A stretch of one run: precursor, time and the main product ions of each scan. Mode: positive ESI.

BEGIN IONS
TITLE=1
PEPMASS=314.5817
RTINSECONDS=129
97.030 11
105.033 21
112.989 12
119.047 12
140.986 13
147.046 19
149.061 34
171.001 11
175.038 66
177.042 11
181.050 14
182.996 14
189.004 13
201.002 28
207.014 11
207.064 86
208.067 18
209.021 13
219.015 14
237.027 11
261.024 38
266.073 12
279.038 17
294.068 100
294.909 13
296.073 22
303.072 25
312.927 19
END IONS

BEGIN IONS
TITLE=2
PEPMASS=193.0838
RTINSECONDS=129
91.054 13
112.988 9
133.042 9
135.046 10
140.004 7
169.006 6
169.084 13
170.033 12
181.060 6
193.085 100
END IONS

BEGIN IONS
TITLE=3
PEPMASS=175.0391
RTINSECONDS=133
78.984 37
91.050 40
112.011 45
120.082 63
121.035 97
125.002 80
130.037 70
142.036 57
146.020 70
149.008 45
155.031 100
156.960 43
162.090 40
164.160 37
166.116 100
170.975 65
173.034 72
END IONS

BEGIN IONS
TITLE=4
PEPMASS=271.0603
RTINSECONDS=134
120.081 75
121.084 19
144.078 11
163.097 6
166.087 20
167.085 5
172.073 17
174.091 6
188.072 11
193.022 5
202.055 6
202.086 46
206.075 11
224.105 8
226.085 23
228.064 23
230.079 16
237.064 6
238.074 10
239.079 6
240.053 10
246.054 6
249.079 6
252.088 11
256.135 30
263.130 6
264.058 13
271.062 100
END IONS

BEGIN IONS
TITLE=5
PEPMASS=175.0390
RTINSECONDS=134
91.053 43
116.980 54
117.033 62
118.064 25
119.042 37
120.080 100
134.011 35
141.091 38
143.995 18
145.030 37
149.059 29
150.959 31
151.937 29
156.959 25
158.004 59
164.030 40
166.031 65
172.020 32
173.040 21
175.036 35
END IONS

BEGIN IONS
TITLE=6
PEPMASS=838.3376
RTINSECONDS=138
136.077 9
168.091 9
175.073 9
177.051 8
196.111 9
212.117 9
225.101 9
231.053 10
235.105 15
252.115 10
271.086 9
279.115 8
297.147 11
299.154 10
354.161 9
358.149 13
377.099 17
388.168 9
410.797 8
444.914 8
558.134 8
558.241 9
577.250 8
588.272 9
691.296 10
714.535 8
753.192 10
838.346 100
END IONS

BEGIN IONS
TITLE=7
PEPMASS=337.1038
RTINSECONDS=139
116.975 4
130.042 5
133.031 6
133.960 6
134.993 5
183.084 6
185.958 5
207.036 5
208.911 5
209.867 5
219.016 5
219.086 5
221.045 6
272.055 7
272.077 7
276.911 5
281.277 7
289.959 5
290.070 7
294.911 16
298.125 7
312.925 12
315.073 5
315.109 9
324.077 7
326.909 5
331.211 5
337.103 100
END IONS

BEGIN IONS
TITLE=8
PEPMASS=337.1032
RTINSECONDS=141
140.108 4
147.041 3
149.030 3
177.006 4
177.025 3
177.051 14
181.049 4
207.059 3
227.049 3
240.923 3
266.058 4
272.063 7
274.058 6
281.078 5
294.926 13
295.919 3
297.082 3
304.071 3
305.081 5
311.073 3
313.116 4
314.089 4
319.093 3
321.102 6
325.106 4
329.683 3
331.063 4
337.105 100
END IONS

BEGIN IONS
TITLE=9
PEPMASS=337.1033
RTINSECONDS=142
134.009 4
158.997 3
174.994 3
175.789 4
177.049 6
190.058 3
191.032 5
200.056 4
201.028 3
261.019 3
266.072 4
272.061 9
272.093 7
274.020 4
274.085 3
275.102 4
281.062 6
295.905 3
296.077 17
296.910 3
299.075 4
300.065 3
305.078 9
312.931 4
314.097 5
325.108 8
329.082 3
337.105 100
END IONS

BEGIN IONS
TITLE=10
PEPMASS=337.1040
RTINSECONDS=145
91.054 23
92.054 4
98.029 3
99.106 5
109.030 6
127.040 33
138.032 4
157.034 4
167.070 4
172.973 3
177.051 4
193.089 4
199.073 5
209.027 5
217.087 10
231.053 4
247.125 4
269.014 5
287.080 5
295.062 6
296.918 4
312.900 4
312.932 3
319.085 4
321.103 3
333.099 4
335.080 8
337.107 100
END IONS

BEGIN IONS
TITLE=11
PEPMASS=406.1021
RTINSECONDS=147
75.047 8
81.027 6
135.108 7
138.065 6
141.994 6
147.065 6
149.066 6
165.019 6
175.076 7
199.042 6
231.004 7
247.049 5
250.028 6
261.030 9
271.995 7
299.013 6
303.085 18
304.095 7
325.062 6
325.092 11
333.079 6
339.854 6
357.213 7
360.087 6
376.114 6
377.057 12
395.072 6
406.106 100
END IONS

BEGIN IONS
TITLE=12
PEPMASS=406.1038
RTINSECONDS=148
85.026 19
129.067 13
143.000 10
147.034 10
147.084 16
153.015 17
161.095 28
165.091 18
175.035 14
207.102 11
248.080 15
253.045 10
255.784 11
261.024 11
263.203 11
265.042 16
276.096 12
291.082 11
318.291 13
329.065 15
353.070 10
353.108 13
360.056 11
366.880 13
381.112 11
382.128 11
383.131 14
406.101 100
END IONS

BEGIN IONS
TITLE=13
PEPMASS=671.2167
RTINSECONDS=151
109.029 4
119.051 5
121.064 10
131.051 3
137.061 6
147.043 7
157.038 3
175.038 18
176.043 2
177.054 30
181.049 2
207.064 100
208.068 8
246.112 2
309.122 2
321.099 2
325.109 4
338.106 2
339.116 2
347.078 4
351.105 8
369.115 15
370.121 2
475.182 5
624.248 4
654.252 6
END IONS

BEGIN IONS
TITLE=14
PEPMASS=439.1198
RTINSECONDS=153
85.029 7
122.104 8
135.044 6
136.070 6
145.104 9
149.054 9
177.019 7
188.958 7
192.072 8
198.069 9
211.105 7
238.016 7
261.055 7
264.046 6
289.130 7
292.016 7
329.097 7
353.085 80
367.005 8
368.854 6
401.076 7
405.068 8
414.898 12
419.030 12
433.076 8
437.090 9
437.206 10
439.119 100
END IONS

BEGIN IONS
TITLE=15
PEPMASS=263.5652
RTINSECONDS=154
111.044 9
123.007 6
124.991 15
129.055 5
143.002 5
161.014 8
169.123 5
170.050 5
177.008 7
177.044 5
179.020 5
181.049 100
182.057 5
185.010 14
187.046 5
187.097 5
197.017 5
203.023 23
203.069 5
221.038 14
233.045 8
237.056 6
245.136 7
252.067 7
252.224 5
254.042 5
261.008 6
261.061 12
END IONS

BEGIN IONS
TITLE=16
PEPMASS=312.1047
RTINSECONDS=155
98.975 34
149.059 21
151.037 18
157.046 17
165.990 12
167.071 40
168.072 29
169.049 21
175.039 12
177.005 17
177.053 28
186.057 11
212.002 13
219.025 11
240.083 44
241.035 19
241.085 15
252.086 12
254.068 12
265.094 17
268.056 14
269.974 12
282.098 21
287.093 19
293.127 13
294.924 14
303.100 34
312.107 100
END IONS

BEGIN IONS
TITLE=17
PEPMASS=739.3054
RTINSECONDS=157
160.074 5
177.053 39
181.053 4
201.049 5
205.131 4
207.064 7
209.078 5
219.063 5
305.270 3
318.128 3
320.093 3
325.107 3
327.119 4
334.103 4
349.128 3
355.115 4
373.127 4
375.342 3
394.120 3
514.210 3
525.177 7
588.175 5
614.137 3
615.181 3
621.697 4
639.162 3
710.285 3
739.311 100
END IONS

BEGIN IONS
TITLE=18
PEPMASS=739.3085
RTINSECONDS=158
137.060 4
145.029 6
146.063 3
159.062 2
160.072 5
175.076 3
177.054 21
178.052 4
207.066 5
282.123 3
289.135 3
293.109 2
328.089 3
329.114 4
334.104 4
336.122 2
337.049 2
380.033 3
482.192 3
523.043 3
536.180 3
557.178 2
572.208 3
602.216 2
667.149 3
736.208 2
736.269 4
739.305 100
END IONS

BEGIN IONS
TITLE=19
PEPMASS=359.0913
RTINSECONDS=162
97.028 8
117.053 7
158.992 7
163.081 11
167.070 100
177.005 14
191.036 9
195.045 9
202.053 34
207.070 14
212.996 7
222.971 7
231.016 7
246.067 10
249.114 8
257.055 15
266.059 7
311.068 10
311.102 20
315.122 10
320.104 42
321.117 9
322.082 10
324.753 7
329.090 15
338.997 13
339.076 8
357.103 15
END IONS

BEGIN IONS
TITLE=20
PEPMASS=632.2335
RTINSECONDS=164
205.072 4
219.090 2
220.096 3
246.115 2
264.123 100
265.126 10
632.234 42
END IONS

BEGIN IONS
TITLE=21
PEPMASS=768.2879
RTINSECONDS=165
89.070 5
177.056 23
178.056 6
181.046 5
189.080 6
190.082 14
207.063 11
216.105 6
224.003 5
233.077 6
233.106 23
234.113 100
235.114 21
264.144 5
337.106 8
375.191 5
385.116 5
396.168 11
397.172 8
527.206 5
571.203 29
645.788 5
720.266 9
765.210 9
765.268 5
766.244 6
766.276 6
768.289 45
END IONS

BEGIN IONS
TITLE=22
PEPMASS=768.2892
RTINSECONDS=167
146.033 2
177.053 20
190.087 11
200.991 2
205.111 4
207.066 3
219.157 2
233.104 19
234.112 100
235.115 18
299.089 2
323.083 3
362.973 2
363.097 3
373.129 6
396.168 9
397.172 3
487.074 2
557.915 2
570.206 2
571.206 15
572.217 4
622.145 2
654.801 2
720.259 7
765.237 10
765.303 5
768.284 71
END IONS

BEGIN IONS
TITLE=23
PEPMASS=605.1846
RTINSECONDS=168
104.072 2
119.049 3
137.065 3
167.039 2
175.040 5
177.058 4
203.177 2
207.063 10
208.067 8
247.050 3
251.095 3
326.113 3
335.056 2
341.022 2
345.243 5
351.108 3
388.095 2
391.101 3
427.986 2
442.154 2
496.349 2
501.089 3
509.599 2
602.180 8
602.681 3
603.101 2
603.169 4
605.184 100
END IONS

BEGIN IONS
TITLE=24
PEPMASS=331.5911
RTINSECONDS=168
81.032 13
132.019 13
140.006 16
147.041 22
149.060 49
160.981 19
165.062 22
175.038 25
178.061 16
178.985 14
201.007 14
207.060 21
223.061 14
229.990 21
237.029 30
238.018 15
257.030 14
267.034 15
271.062 17
271.982 17
272.065 21
283.026 16
283.045 14
296.072 100
299.075 16
301.046 14
305.086 17
310.075 21
END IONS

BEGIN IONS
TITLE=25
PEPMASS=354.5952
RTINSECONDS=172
85.029 21
137.058 11
153.017 42
162.065 11
163.036 17
173.070 11
177.054 43
197.034 11
201.006 21
201.053 16
205.067 15
219.015 11
237.028 19
239.015 12
243.922 16
261.031 15
273.042 12
277.086 17
290.010 15
300.965 11
303.089 94
304.089 33
306.066 12
325.077 70
334.081 69
337.109 16
343.088 100
344.023 12
END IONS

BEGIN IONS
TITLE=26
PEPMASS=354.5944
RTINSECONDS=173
85.029 11
124.992 30
127.040 14
136.054 11
137.063 11
149.056 11
153.017 43
177.052 53
178.057 13
179.026 22
185.006 20
210.119 12
219.019 35
220.030 11
239.009 16
255.040 13
259.046 12
265.023 13
288.002 11
291.032 11
303.083 82
304.090 40
325.070 59
327.068 12
334.079 91
343.087 100
344.026 13
344.093 22
END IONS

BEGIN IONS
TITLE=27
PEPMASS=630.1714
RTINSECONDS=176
85.029 17
153.018 19
177.055 24
195.027 7
207.067 20
286.054 14
301.069 66
302.077 13
303.087 100
304.094 16
325.073 11
325.109 8
331.061 10
331.102 20
357.039 7
359.046 12
377.053 19
393.053 12
395.067 11
463.131 9
465.143 14
475.105 13
476.114 27
483.116 11
609.177 11
611.188 9
628.660 9
630.169 82
END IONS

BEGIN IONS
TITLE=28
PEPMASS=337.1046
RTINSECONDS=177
84.047 7
144.983 8
167.074 12
175.043 9
177.008 8
177.047 8
177.068 12
187.075 7
213.037 7
221.899 13
223.011 7
227.996 6
236.996 6
238.102 7
240.066 7
262.205 10
270.045 9
276.909 12
294.922 10
296.074 6
306.090 9
308.960 7
314.936 8
317.137 9
321.058 7
326.920 6
335.224 7
337.104 100
END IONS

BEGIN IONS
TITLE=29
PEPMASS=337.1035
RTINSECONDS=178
117.066 3
122.903 6
128.065 3
131.087 4
157.062 4
167.071 9
173.052 3
177.060 3
184.972 3
219.019 11
219.110 4
248.274 3
255.886 3
258.894 3
267.107 4
272.917 3
276.913 3
279.042 3
290.052 5
291.096 3
294.051 3
294.918 13
307.090 4
312.926 4
326.915 3
329.084 3
335.175 3
337.103 100
END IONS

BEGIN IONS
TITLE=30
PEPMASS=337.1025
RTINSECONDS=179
129.034 3
137.061 6
140.000 6
161.033 5
167.073 6
176.059 4
186.015 4
195.035 4
201.054 5
203.014 4
203.063 3
204.013 3
205.064 4
214.036 3
219.100 3
233.956 4
234.063 3
272.079 4
275.067 5
277.084 6
290.055 8
296.920 4
299.994 4
303.922 6
305.081 14
307.075 4
325.105 4
337.103 100
END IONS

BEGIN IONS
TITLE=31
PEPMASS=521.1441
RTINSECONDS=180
137.058 29
162.067 7
170.042 30
175.040 21
201.053 40
202.053 8
207.065 49
234.068 14
235.071 9
249.084 8
262.061 11
273.052 7
277.084 18
290.058 20
291.064 9
295.095 8
305.080 55
306.083 14
307.099 8
309.114 8
325.107 29
337.106 100
338.113 26
339.114 9
355.119 46
356.123 9
411.081 7
429.089 7
END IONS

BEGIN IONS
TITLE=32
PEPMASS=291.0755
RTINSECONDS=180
127.037 12
137.060 14
140.012 15
147.043 26
153.026 14
158.011 27
176.022 14
176.052 16
186.004 23
201.054 13
204.017 85
209.041 22
215.045 14
221.987 12
222.027 100
229.084 27
231.094 12
237.088 17
240.042 20
251.060 24
257.079 12
265.085 14
267.096 17
269.073 21
276.087 23
279.013 12
281.080 16
282.085 18
END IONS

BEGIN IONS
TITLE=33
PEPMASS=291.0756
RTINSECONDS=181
105.077 24
137.055 21
139.997 72
158.011 21
158.033 25
177.058 22
181.048 54
186.034 30
187.035 25
195.074 21
201.008 24
201.057 22
204.018 85
204.998 23
219.021 22
222.028 77
223.033 23
225.039 25
228.059 27
229.085 61
251.070 100
252.069 35
257.062 22
269.077 58
273.113 24
275.096 27
276.093 46
282.056 45
END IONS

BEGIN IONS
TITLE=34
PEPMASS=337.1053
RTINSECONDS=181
137.054 6
147.045 4
162.991 4
175.041 7
177.051 7
181.004 7
205.064 7
207.061 8
208.063 5
209.049 6
216.054 4
227.961 6
228.074 4
229.014 4
229.085 4
232.969 4
233.982 4
249.032 5
256.051 5
268.020 5
273.066 7
276.904 11
292.060 7
312.903 7
325.100 6
332.048 4
335.069 9
337.106 100
END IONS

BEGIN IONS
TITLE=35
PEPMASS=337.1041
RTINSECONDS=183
121.022 4
137.062 4
176.062 5
177.051 6
182.052 4
186.069 6
189.009 4
193.008 3
207.060 3
230.933 11
236.016 6
245.031 6
247.130 5
261.875 4
278.840 3
294.902 6
295.913 2
296.913 5
300.094 4
305.890 2
317.082 6
317.930 4
322.094 6
337.103 100
END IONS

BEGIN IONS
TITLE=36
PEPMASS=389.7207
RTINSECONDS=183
86.095 9
87.103 4
139.061 3
143.085 3
145.032 4
147.039 4
159.092 3
185.105 8
195.112 4
237.037 4
237.129 3
254.160 10
279.076 3
298.164 6
318.075 4
337.082 4
340.212 12
345.048 3
346.872 3
351.213 7
354.189 3
361.063 3
365.081 3
367.086 4
375.724 14
376.223 13
381.202 6
389.722 100
END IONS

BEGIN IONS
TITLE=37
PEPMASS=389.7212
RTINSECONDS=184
86.097 5
152.125 3
157.075 3
162.071 4
165.093 4
177.048 5
207.106 4
213.097 4
225.101 3
235.937 3
237.132 3
279.049 3
289.035 4
296.787 5
309.193 4
333.197 3
340.703 8
346.065 3
352.861 3
354.200 5
364.032 3
375.725 22
376.221 7
376.727 5
381.211 7
381.243 3
381.710 7
389.720 100
END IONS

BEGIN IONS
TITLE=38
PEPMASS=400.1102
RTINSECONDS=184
76.909 43
151.040 46
153.055 41
167.070 89
177.009 48
180.086 47
192.008 43
207.062 73
209.043 52
237.039 48
259.015 49
297.295 45
303.083 57
307.676 45
334.185 39
339.078 64
345.113 60
351.074 49
353.079 46
355.073 41
358.083 54
381.126 48
383.053 45
385.070 42
385.116 71
385.127 72
389.721 98
400.105 100
END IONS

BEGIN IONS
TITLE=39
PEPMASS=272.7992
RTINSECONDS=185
117.997 7
130.066 29
131.066 17
134.833 8
142.064 7
147.119 8
152.945 7
172.072 6
176.074 9
192.049 7
202.055 6
216.927 6
234.954 19
237.042 8
240.104 7
243.112 8
252.945 8
254.893 8
261.050 9
263.045 6
265.130 10
266.106 9
272.796 100
END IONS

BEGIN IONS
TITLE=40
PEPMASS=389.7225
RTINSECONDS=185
86.101 15
108.050 7
137.056 6
141.101 6
145.027 6
148.048 8
152.049 7
158.993 6
160.095 6
205.946 6
212.137 7
225.097 7
238.136 6
290.051 7
299.013 8
320.989 7
325.091 9
333.184 16
340.205 17
351.114 7
354.211 16
355.112 9
355.197 7
374.093 9
375.724 14
376.223 7
376.731 8
389.721 100
END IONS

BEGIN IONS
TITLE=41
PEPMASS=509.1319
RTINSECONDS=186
107.091 14
115.035 14
147.044 24
151.033 22
175.035 13
177.051 25
179.069 22
207.065 100
208.064 49
209.045 14
209.073 17
240.211 17
276.153 14
287.042 21
299.021 14
299.911 24
311.063 24
338.107 14
355.061 14
358.109 17
359.054 16
377.054 22
385.095 14
395.069 24
401.053 18
484.657 15
485.087 14
509.127 79
END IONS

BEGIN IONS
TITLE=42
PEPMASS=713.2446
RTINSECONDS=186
137.061 11
163.072 9
201.056 40
201.087 11
205.064 10
207.067 18
233.058 10
259.095 10
276.086 10
277.088 20
290.057 15
295.101 12
305.082 34
308.100 12
309.108 10
322.080 9
325.107 24
326.117 11
337.108 93
339.120 15
347.077 13
355.114 100
356.119 23
499.170 10
517.171 43
518.169 10
710.210 11
711.195 13
END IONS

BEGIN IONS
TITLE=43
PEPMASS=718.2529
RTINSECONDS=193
131.047 5
137.060 7
149.060 4
151.038 15
152.039 3
163.073 3
165.051 4
167.068 3
177.056 4
181.052 7
181.085 6
191.070 37
192.071 5
203.066 3
205.083 3
209.080 100
210.082 13
235.096 3
312.089 4
325.108 3
327.126 4
355.122 8
357.135 6
387.143 65
388.147 10
417.148 4
468.683 5
718.251 4
END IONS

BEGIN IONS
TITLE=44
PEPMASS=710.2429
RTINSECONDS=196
117.030 19
125.061 15
146.035 25
153.053 97
175.039 20
177.053 25
201.048 16
207.070 17
229.087 16
249.094 14
265.083 31
327.128 17
337.100 27
353.108 53
354.105 17
367.122 17
369.113 17
390.118 16
468.122 64
469.143 33
498.143 14
500.156 83
501.155 21
502.166 15
512.145 15
513.145 16
530.164 100
531.164 28
END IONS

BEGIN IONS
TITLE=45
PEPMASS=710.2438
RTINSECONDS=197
137.061 21
153.054 30
177.052 100
201.049 18
207.065 43
229.093 15
276.079 14
279.062 15
293.084 23
303.114 15
305.061 14
311.085 18
321.069 16
326.134 21
337.057 16
337.097 16
346.945 18
347.172 15
353.104 24
355.118 31
356.118 20
412.088 17
430.096 19
468.126 33
500.154 41
530.126 17
530.165 72
546.180 17
END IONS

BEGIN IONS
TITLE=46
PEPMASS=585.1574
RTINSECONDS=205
119.051 3
130.048 4
137.058 5
145.029 4
167.070 3
175.036 5
207.063 16
208.063 5
209.081 4
217.046 5
221.079 3
274.064 3
276.031 4
281.033 4
295.089 5
337.109 7
383.793 4
384.071 3
395.088 3
458.101 4
466.543 3
508.668 4
517.578 4
522.869 4
527.805 3
535.451 3
568.564 4
585.158 100
END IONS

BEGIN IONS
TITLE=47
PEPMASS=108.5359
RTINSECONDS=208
78.665 6
87.002 10
89.502 6
96.007 15
96.513 9
97.513 15
98.512 100
99.420 4
END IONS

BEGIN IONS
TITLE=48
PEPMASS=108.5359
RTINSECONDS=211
87.000 100
95.015 45
96.010 48
105.017 45
END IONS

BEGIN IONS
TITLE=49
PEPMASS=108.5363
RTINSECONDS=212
87.004 6
96.530 5
97.985 4
98.013 19
98.207 4
98.284 4
98.512 100
98.559 7
98.636 3
108.536 5
END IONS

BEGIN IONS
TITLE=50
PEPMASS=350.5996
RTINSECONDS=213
147.041 21
158.996 39
171.003 14
176.934 11
177.072 15
179.018 22
201.052 11
203.025 16
205.063 16
221.024 11
237.092 16
257.063 11
263.055 23
272.062 19
278.058 12
281.065 51
286.862 10
291.063 10
293.078 13
294.084 15
295.097 12
305.082 12
311.094 12
315.082 100
325.107 38
326.112 18
336.092 25
343.071 12
END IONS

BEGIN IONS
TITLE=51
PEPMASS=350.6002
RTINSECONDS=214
124.990 38
152.985 13
167.067 15
185.017 17
188.049 12
189.003 15
191.018 14
205.075 17
217.035 16
219.084 14
220.897 13
222.071 14
246.028 15
253.047 12
263.058 42
272.063 24
281.072 31
287.065 15
292.075 13
293.882 16
296.077 14
315.078 100
315.321 12
324.102 28
325.106 37
329.862 12
330.088 13
337.091 17
END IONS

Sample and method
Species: Citrus sinensis
Mass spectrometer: maXis 4G
Preparation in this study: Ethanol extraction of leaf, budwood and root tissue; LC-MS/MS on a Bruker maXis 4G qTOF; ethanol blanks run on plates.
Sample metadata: extract: ethanol; strain: Parson Brown scion; disease rating: 1; health: Survivor; material: Budwood; setting: orchard grove; genotype: rootstock Sour Orange
Data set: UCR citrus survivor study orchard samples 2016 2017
